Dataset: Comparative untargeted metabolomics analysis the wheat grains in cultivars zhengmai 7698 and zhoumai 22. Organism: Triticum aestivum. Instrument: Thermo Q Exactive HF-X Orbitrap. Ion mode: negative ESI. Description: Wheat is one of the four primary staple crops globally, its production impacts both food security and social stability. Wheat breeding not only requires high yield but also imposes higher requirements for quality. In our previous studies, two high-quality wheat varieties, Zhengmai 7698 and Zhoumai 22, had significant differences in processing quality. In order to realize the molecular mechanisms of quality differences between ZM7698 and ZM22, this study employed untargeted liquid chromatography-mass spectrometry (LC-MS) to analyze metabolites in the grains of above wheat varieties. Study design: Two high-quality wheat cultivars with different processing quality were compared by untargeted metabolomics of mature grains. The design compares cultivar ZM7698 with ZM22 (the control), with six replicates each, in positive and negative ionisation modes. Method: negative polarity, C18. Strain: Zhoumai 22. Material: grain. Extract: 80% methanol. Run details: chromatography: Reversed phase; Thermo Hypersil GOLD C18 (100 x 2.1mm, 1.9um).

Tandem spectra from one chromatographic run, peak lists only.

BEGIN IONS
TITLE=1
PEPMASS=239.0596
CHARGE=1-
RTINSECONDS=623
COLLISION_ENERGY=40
74.9895 7
91.0209 7
102.9557 35
112.9853 3
149.0100 3
216.9463 7
223.0281 100
END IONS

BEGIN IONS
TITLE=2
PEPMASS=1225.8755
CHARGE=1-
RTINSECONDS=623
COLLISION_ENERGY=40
141.1074 6
255.2334 100
282.2612 6
300.9712 29
301.0149 21
323.2207 41
533.4567 43
596.6204 7
601.4483 12
604.7792 8
709.7928 11
879.6752 7
END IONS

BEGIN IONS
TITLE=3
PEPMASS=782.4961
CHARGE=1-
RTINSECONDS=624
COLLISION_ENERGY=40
78.9582 7
103.9293 5
138.8896 7
152.9959 7
176.8539 6
213.8282 100
255.2348 13
300.9996 24
END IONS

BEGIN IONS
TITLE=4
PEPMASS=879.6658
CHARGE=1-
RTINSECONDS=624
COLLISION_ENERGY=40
185.1174 6
255.2331 100
293.8075 6
300.9627 15
301.0059 46
323.2206 54
459.6982 6
506.5361 7
533.4561 42
711.3362 19
END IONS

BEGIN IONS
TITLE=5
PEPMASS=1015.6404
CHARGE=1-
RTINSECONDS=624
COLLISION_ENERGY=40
112.9852 17
177.1307 12
255.2323 100
300.9860 97
323.2208 61
533.4619 36
601.4451 15
637.6293 13
710.4003 20
840.8921 15
855.1278 14
END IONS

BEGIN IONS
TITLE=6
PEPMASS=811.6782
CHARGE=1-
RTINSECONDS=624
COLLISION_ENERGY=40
255.2329 87
300.9731 33
301.0158 16
533.4534 100
755.4383 9
786.8182 9
END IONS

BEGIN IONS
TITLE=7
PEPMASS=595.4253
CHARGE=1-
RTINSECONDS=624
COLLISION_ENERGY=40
99.9258 5
112.9846 100
180.9726 15
248.9604 15
255.2331 40
300.9857 13
323.2208 44
391.2081 13
459.1960 10
595.4245 53
END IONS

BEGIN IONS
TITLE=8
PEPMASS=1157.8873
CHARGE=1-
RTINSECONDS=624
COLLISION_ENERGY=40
84.0964 4
179.1952 4
210.8521 4
255.2332 100
300.9961 41
323.2201 27
379.3694 5
449.4164 4
503.6572 4
533.4562 64
601.4481 5
711.7720 11
811.6816 8
879.6713 6
1032.0366 4
1089.9154 4
END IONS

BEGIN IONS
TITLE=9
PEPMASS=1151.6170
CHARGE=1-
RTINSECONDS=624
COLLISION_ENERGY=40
112.9852 20
149.8645 14
255.2369 56
300.9660 61
301.0097 100
323.2255 46
449.6852 13
713.8531 31
805.6680 17
END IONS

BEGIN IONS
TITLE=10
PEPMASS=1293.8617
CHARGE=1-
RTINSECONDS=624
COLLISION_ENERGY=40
106.9881 11
125.0789 9
143.9394 10
217.1832 27
217.2043 36
217.2249 20
255.2331 100
300.9582 39
301.0144 54
316.1562 12
323.2207 43
453.7654 11
533.4595 36
601.4471 18
620.8474 10
713.7526 17
713.9553 10
END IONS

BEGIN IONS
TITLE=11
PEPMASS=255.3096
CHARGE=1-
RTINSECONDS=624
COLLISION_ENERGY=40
255.1513 1
255.1730 1
255.1882 2
255.2034 3
255.2329 100
255.2685 1
END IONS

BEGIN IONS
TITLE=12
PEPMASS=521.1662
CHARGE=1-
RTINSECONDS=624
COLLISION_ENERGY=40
112.9846 100
146.9620 3
174.9556 5
180.9727 15
248.9605 43
300.9753 7
316.9481 14
385.1913 9
END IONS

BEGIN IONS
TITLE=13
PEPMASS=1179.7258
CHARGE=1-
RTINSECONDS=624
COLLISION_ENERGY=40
149.8456 24
180.2156 23
255.2365 29
300.9670 57
301.0088 100
492.2043 23
710.6341 32
833.5295 70
899.7313 28
918.4890 26
END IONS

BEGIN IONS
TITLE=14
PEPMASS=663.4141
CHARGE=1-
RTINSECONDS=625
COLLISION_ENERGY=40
64.9175 10
112.9848 100
118.9673 11
180.9738 17
248.9631 22
255.2370 28
300.9795 97
323.2267 27
346.3572 12
385.1924 68
391.2082 13
459.2045 15
567.7302 13
595.4254 48
END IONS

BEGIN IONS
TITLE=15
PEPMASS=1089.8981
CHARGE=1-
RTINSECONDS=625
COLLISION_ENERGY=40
138.0783 6
255.2332 100
300.9755 21
317.8428 8
494.7433 8
533.4560 96
582.6448 8
END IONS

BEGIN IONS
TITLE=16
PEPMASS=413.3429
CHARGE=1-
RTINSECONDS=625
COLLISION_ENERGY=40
109.0648 5
217.1752 3
217.1945 9
217.2164 7
217.2412 2
301.0027 4
305.2120 2
332.9949 2
355.3036 5
357.3196 4
379.3044 3
392.9940 4
397.3121 17
413.3430 100
END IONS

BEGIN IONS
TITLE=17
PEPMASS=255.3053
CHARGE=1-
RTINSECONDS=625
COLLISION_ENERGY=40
255.1720 1
255.1912 2
255.2044 3
255.2330 100
255.2684 1
END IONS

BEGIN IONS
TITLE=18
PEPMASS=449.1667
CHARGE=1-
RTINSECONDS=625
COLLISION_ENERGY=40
102.9557 75
152.9974 10
255.2361 34
281.2549 9
300.9922 100
313.1970 31
381.3418 26
396.9126 8
END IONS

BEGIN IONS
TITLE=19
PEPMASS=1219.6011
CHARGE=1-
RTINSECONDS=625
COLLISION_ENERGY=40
255.2325 37
300.9968 100
308.1220 17
323.2199 36
333.1442 15
373.2839 20
711.1688 22
752.7620 17
END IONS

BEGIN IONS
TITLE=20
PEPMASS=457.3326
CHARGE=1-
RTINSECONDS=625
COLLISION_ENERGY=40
69.0339 4
109.0648 16
110.9757 14
213.9585 38
213.9850 20
260.0096 4
279.2410 3
301.0006 16
355.3000 7
357.3218 11
369.3232 6
379.3076 4
393.8911 5
397.0236 3
397.3113 29
411.3341 4
413.3433 80
457.3335 100
END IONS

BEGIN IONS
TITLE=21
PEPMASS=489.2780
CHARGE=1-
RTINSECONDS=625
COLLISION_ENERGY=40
267.0827 4
283.0780 4
283.1106 100
300.0802 3
300.9754 10
301.0166 4
END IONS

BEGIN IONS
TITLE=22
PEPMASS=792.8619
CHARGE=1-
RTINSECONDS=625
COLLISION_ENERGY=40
159.1696 20
217.1801 31
217.2007 58
217.2223 57
234.1182 19
300.9886 100
525.8521 18
653.3430 25
689.7867 21
710.4976 23
END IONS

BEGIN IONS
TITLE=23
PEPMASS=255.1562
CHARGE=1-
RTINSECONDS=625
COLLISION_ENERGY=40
215.1105 100
255.1560 40
END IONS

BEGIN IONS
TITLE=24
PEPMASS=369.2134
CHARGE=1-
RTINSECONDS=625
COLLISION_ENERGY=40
164.9286 6
253.2197 4
255.2367 16
288.9930 4
300.9840 39
307.3047 3
311.2122 9
313.2239 36
328.9900 4
341.2178 48
349.0036 4
358.9231 4
364.0809 4
369.2129 100
END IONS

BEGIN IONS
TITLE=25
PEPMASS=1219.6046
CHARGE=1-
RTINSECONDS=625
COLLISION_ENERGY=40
194.1644 27
255.2323 54
300.9711 100
301.0121 66
323.2198 49
439.7412 34
571.2687 29
710.5010 47
772.5478 30
1213.5060 31
END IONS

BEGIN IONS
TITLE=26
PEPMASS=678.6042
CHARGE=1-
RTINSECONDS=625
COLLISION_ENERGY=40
300.9709 62
301.0137 52
381.3427 21
404.7112 16
678.6052 100
END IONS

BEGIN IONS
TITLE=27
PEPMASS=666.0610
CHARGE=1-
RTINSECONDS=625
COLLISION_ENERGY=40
121.0895 18
128.0904 18
143.0721 19
146.8477 19
221.7492 44
221.7717 25
221.8068 19
300.9818 66
336.2100 19
358.6557 23
565.2595 20
593.2328 21
666.0573 100
END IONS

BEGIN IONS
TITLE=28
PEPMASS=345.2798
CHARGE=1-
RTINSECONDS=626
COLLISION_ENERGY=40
81.0340 2
122.0372 1
135.0451 1
300.9614 1
301.0031 4
303.2694 5
305.6972 1
324.9983 1
345.2801 100
END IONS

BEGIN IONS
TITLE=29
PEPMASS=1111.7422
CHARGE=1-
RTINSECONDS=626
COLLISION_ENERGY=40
78.9584 22
104.1117 10
141.9945 12
152.9970 20
155.9388 12
241.0143 14
255.2383 37
279.2370 33
290.3596 14
300.9829 79
351.3859 12
433.4976 12
710.1694 26
833.5229 100
1066.0745 12
END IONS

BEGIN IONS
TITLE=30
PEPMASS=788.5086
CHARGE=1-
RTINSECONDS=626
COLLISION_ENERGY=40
55.9579 33
73.9843 36
78.9582 60
152.9971 57
191.8688 33
279.2349 74
300.9956 100
END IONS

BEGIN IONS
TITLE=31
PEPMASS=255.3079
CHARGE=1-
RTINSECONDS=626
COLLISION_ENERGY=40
255.1506 1
255.1727 1
255.1911 2
255.2042 3
255.2331 100
END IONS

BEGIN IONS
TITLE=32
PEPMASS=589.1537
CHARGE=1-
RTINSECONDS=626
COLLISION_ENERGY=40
112.9845 100
146.9600 4
174.9554 8
180.9725 18
248.9604 51
316.9477 29
384.9355 5
385.1909 9
END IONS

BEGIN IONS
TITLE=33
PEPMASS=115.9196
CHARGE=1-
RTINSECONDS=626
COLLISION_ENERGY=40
59.5711 7
62.4127 10
90.8750 8
99.1565 8
99.9255 18
115.9197 100
END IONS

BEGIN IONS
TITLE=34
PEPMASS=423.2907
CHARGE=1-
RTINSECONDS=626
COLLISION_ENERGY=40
78.9585 12
110.9852 8
125.0601 3
152.9957 5
165.0563 6
167.0121 9
202.0656 9
203.0707 30
217.0883 3
218.0946 59
255.2331 100
300.9733 19
301.0161 9
355.3263 11
END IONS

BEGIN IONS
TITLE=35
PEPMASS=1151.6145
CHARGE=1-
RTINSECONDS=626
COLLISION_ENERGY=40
86.9882 17
255.2361 75
300.9951 100
323.2248 52
585.1132 21
END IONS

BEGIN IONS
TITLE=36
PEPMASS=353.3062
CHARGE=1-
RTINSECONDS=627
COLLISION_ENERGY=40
81.9216 3
96.9599 8
97.9314 9
113.9258 3
114.9344 13
143.1530 4
148.9575 7
183.0144 13
216.9462 5
221.7413 5
221.7634 7
279.2741 4
300.9984 5
307.3069 4
353.3062 100
END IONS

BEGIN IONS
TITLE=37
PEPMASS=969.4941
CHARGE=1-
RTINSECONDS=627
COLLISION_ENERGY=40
78.9584 10
122.0314 10
238.9488 9
260.8182 10
300.9904 100
712.0085 16
712.1331 19
833.5264 12
END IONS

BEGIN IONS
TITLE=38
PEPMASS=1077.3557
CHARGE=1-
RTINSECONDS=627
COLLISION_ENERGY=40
97.0424 6
214.0383 100
234.8882 6
266.9756 6
300.9823 22
315.2570 8
508.5282 7
865.8305 7
984.3103 7
END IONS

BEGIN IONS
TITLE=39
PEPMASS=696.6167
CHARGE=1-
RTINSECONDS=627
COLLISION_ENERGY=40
65.0975 9
89.0831 11
118.0507 20
282.9566 16
300.9751 100
301.0184 38
372.2786 23
374.3206 14
392.0266 14
END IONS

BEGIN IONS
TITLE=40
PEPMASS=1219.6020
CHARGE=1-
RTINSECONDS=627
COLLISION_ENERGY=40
221.7461 55
221.7677 51
255.2327 61
300.9610 67
301.0151 100
301.0688 28
304.2798 24
681.6176 35
855.2843 35
1117.5958 32
END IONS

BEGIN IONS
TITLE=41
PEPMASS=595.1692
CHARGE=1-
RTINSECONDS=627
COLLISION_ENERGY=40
112.9846 100
180.9725 13
248.9608 13
255.2331 45
301.0087 6
323.2209 43
391.2114 12
459.2028 12
END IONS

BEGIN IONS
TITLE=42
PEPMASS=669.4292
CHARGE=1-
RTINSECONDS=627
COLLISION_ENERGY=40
73.0191 7
78.9584 13
112.9856 19
142.0464 9
152.9960 7
255.2330 100
301.0016 20
323.2208 70
391.2304 21
525.7806 8
533.4655 20
601.3204 11
END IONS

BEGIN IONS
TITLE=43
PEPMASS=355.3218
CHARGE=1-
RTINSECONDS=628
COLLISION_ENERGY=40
99.9247 27
100.9326 5
115.9199 15
116.9274 54
300.9870 2
309.3190 2
341.2226 2
343.1630 2
355.3221 100
END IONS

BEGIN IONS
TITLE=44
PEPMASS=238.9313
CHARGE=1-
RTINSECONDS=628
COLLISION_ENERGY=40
74.9902 4
91.0208 8
102.9557 53
112.9857 4
223.0281 100
END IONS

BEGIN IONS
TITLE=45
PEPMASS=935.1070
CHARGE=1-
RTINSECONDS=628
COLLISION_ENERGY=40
182.0820 12
268.0660 11
300.9938 100
426.9452 14
475.1745 13
710.1861 35
740.8961 14
766.6148 12
END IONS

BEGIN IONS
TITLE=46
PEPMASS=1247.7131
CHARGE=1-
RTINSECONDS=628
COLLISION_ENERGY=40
129.1644 20
221.7608 36
226.2357 16
255.2327 20
300.1962 17
300.9325 19
300.9913 100
301.0499 20
301.1084 18
309.7935 17
618.6254 19
713.8409 21
833.5179 63
END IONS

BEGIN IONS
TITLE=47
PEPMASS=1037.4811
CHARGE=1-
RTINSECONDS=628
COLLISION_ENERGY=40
170.0839 14
300.9981 100
459.7209 12
541.5802 13
710.2009 40
833.5362 35
END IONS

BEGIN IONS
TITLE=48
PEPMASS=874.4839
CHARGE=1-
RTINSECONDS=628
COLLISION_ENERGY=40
219.8369 100
219.8634 63
225.1726 30
268.0951 28
300.9814 57
397.3710 30
769.7446 34
END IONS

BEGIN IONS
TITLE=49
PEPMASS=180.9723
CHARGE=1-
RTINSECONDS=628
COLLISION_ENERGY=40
112.9845 100
END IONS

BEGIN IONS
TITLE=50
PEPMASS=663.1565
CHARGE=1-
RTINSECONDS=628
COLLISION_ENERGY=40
112.9846 100
145.0336 10
180.9748 28
244.2138 10
248.9640 31
255.2364 41
300.9941 77
323.2244 30
385.1949 13
391.2239 10
459.2085 14
END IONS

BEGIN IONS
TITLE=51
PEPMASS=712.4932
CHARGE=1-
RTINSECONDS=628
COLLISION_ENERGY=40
52.0588 6
78.9578 72
140.8638 6
152.9949 83
166.1048 6
214.2472 6
244.2326 7
253.2163 34
255.2329 100
279.2325 87
300.9762 43
301.0178 15
350.4211 6
487.0705 7
710.6339 20
712.4927 90
END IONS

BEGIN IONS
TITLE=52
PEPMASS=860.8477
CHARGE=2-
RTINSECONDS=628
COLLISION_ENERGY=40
152.9951 40
213.7958 85
213.8221 51
218.5509 7
223.0008 20
241.0117 77
242.0137 18
259.8079 8
279.2327 100
280.2362 50
281.2482 100
282.2518 72
301.0067 26
496.9913 9
909.2661 11
1343.9526 10
END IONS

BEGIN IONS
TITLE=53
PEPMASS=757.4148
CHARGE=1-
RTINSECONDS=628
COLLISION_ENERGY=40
78.9585 31
152.9971 20
167.2047 17
171.1039 46
171.2114 16
255.2357 32
300.9886 100
303.6892 18
470.3282 16
711.3714 34
END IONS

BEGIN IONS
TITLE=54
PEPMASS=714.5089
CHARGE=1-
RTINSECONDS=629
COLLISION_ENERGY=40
78.9578 31
96.9686 3
152.9950 40
220.1511 7
255.2015 3
255.2328 100
458.2687 4
714.5087 54
END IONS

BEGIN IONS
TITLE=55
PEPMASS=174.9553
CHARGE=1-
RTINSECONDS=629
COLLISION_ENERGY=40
118.9652 33
146.9603 100
160.9762 6
174.9555 17
END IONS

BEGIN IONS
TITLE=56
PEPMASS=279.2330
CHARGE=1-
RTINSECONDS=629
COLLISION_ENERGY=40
190.9933 1
214.8390 3
214.8633 2
238.9959 1
259.0031 1
279.2332 100
END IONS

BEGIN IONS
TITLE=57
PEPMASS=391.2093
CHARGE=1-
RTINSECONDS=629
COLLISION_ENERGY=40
152.9949 18
255.2330 100
END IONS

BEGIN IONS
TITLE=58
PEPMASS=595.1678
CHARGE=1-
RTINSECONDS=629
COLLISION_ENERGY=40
112.9845 100
152.9969 8
180.9728 12
248.9606 13
255.2329 71
300.9715 7
301.0153 5
323.2209 41
391.2192 18
459.2117 26
END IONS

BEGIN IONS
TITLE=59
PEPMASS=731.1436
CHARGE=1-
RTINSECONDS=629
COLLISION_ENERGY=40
112.9856 79
211.8266 25
213.7567 100
255.2359 61
301.0074 67
303.6913 17
323.2262 19
448.7248 18
459.2050 23
515.4013 18
END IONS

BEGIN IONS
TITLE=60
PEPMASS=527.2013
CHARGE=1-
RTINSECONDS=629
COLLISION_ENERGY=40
112.9846 97
152.9948 9
180.9727 12
248.9639 6
255.2050 4
255.2331 100
300.9939 16
323.2207 56
391.2245 23
459.2127 24
END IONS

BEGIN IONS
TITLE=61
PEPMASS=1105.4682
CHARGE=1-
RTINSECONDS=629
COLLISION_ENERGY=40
133.0168 27
255.2384 34
300.9968 100
416.0864 23
626.9052 26
814.2771 25
833.5329 76
END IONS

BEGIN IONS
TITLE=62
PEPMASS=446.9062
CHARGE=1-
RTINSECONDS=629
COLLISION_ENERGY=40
118.9657 5
146.9603 45
174.9555 100
242.9434 46
300.9967 22
310.9329 5
END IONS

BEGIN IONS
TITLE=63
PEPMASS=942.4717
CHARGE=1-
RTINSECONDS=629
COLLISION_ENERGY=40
135.0061 28
178.8298 35
221.7467 76
221.7691 64
300.9482 45
300.9642 53
301.0156 100
738.5168 44
END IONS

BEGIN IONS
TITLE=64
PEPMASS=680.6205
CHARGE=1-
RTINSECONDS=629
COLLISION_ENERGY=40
60.0440 3
214.8292 15
214.8521 24
214.8749 6
214.9213 3
221.1900 3
223.2071 4
253.2171 9
300.9768 11
337.3485 23
358.1556 3
383.3537 18
426.3976 4
529.3655 3
544.8528 3
680.6204 100
END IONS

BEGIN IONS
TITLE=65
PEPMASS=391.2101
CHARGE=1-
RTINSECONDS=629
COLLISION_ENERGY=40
152.9950 17
255.2330 100
END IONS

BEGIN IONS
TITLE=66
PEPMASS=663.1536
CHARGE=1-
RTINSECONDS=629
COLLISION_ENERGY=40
112.9847 100
152.9970 13
255.2369 46
300.9997 74
323.2247 19
391.2151 14
459.2198 45
END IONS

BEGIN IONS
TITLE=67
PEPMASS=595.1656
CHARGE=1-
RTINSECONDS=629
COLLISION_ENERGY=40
78.9581 4
112.9846 100
152.9951 11
180.9726 11
248.9612 11
255.2332 87
300.9948 18
309.2821 3
323.2206 38
391.2230 23
459.2115 31
END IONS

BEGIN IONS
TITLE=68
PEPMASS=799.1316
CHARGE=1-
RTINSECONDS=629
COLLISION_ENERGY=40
112.9852 26
125.8456 19
131.0107 20
301.0054 100
308.3450 18
710.9816 28
END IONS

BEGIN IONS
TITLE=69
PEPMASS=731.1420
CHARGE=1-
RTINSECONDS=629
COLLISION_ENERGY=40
52.0382 14
62.0679 15
78.9586 29
112.9860 56
173.1355 16
176.0786 16
255.2333 74
300.9751 100
301.0161 30
711.2379 27
END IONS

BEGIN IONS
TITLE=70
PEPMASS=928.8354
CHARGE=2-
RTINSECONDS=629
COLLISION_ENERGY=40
161.4994 8
214.8735 100
300.9695 15
301.0046 19
461.2623 8
517.9631 9
860.5440 10
910.3190 12
910.5282 9
1109.1249 10
END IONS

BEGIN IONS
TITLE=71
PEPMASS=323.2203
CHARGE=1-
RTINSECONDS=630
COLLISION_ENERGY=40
215.8202 5
255.2330 100
323.2206 61
END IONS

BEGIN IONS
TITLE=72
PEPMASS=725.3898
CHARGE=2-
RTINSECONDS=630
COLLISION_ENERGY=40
112.9846 18
152.9946 11
171.1018 39
174.9554 3
223.0002 5
241.0119 16
248.9596 5
255.2333 34
293.2134 3
300.9919 17
316.9487 6
367.5641 2
384.9338 4
391.2252 3
664.8153 2
710.4184 3
725.3887 100
815.1202 3
END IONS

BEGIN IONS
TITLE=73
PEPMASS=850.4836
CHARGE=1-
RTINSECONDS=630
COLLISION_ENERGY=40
62.3966 15
70.2414 11
75.3211 11
100.2330 9
117.4553 10
159.2250 10
216.1010 100
300.9872 26
END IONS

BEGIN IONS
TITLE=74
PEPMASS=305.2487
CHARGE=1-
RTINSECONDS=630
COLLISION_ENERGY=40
76.1072 3
112.0997 4
146.9607 17
168.1286 4
174.9550 24
178.9922 6
220.9859 3
264.9914 8
300.9997 13
305.2486 100
END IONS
